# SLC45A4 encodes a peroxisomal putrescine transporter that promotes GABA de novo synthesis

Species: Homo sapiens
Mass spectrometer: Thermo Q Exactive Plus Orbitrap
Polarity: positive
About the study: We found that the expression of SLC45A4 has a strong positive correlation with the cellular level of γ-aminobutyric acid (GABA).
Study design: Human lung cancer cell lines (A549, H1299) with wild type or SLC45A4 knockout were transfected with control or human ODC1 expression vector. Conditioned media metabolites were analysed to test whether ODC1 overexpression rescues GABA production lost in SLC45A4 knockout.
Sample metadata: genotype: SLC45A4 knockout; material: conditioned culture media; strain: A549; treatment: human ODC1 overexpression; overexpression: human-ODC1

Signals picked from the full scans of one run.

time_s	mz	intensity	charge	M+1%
172	588.959	2.7e5	-	-
172	595.935	2.5e5	-	-
185	554.906	4.4e6	1	19
185	571.932	3.4e6	1	19
185	537.879	1.3e6	1	18
185	578.906	9.5e5	-	-
185	552.910	8.1e5	1	18
185	569.937	6.6e5	-	-
185	597.912	2.8e5	-	-
186	210.134	1.2e7	1	9
186	106.087	2.5e5	-	-
188	186.062	5.8e5	1	6
195	554.906	5.4e6	1	20
195	571.932	4.5e6	1	19
195	537.878	1.5e6	1	16
195	578.906	1.1e6	1	22
195	552.910	1.0e6	-	-
195	569.937	7.8e5	1	18
195	711.070	7.2e5	-	-
195	535.883	2.8e5	-	-
196	713.067	8.3e5	1	14
198	715.064	6.6e5	-	-
198	717.061	3.8e5	1	9
198	709.073	3.5e5	-	-
201	554.906	8.4e6	1	20
201	571.932	6.7e6	1	20
201	537.878	2.3e6	1	17
201	552.910	1.7e6	1	15
201	578.905	1.7e6	1	23
201	569.937	1.3e6	1	16
201	535.883	4.5e5	1	14
201	597.913	3.6e5	1	25
201	614.939	3.4e5	1	25
201	576.910	3.3e5	-	-
201	588.959	2.9e5	-	-
201	595.934	2.7e5	-	-
203	210.079	8.8e6	1	8
205	204.052	3.2e5	1	11
205	231.063	5.4e5	1	7
206	112.051	1.0e6	1	5
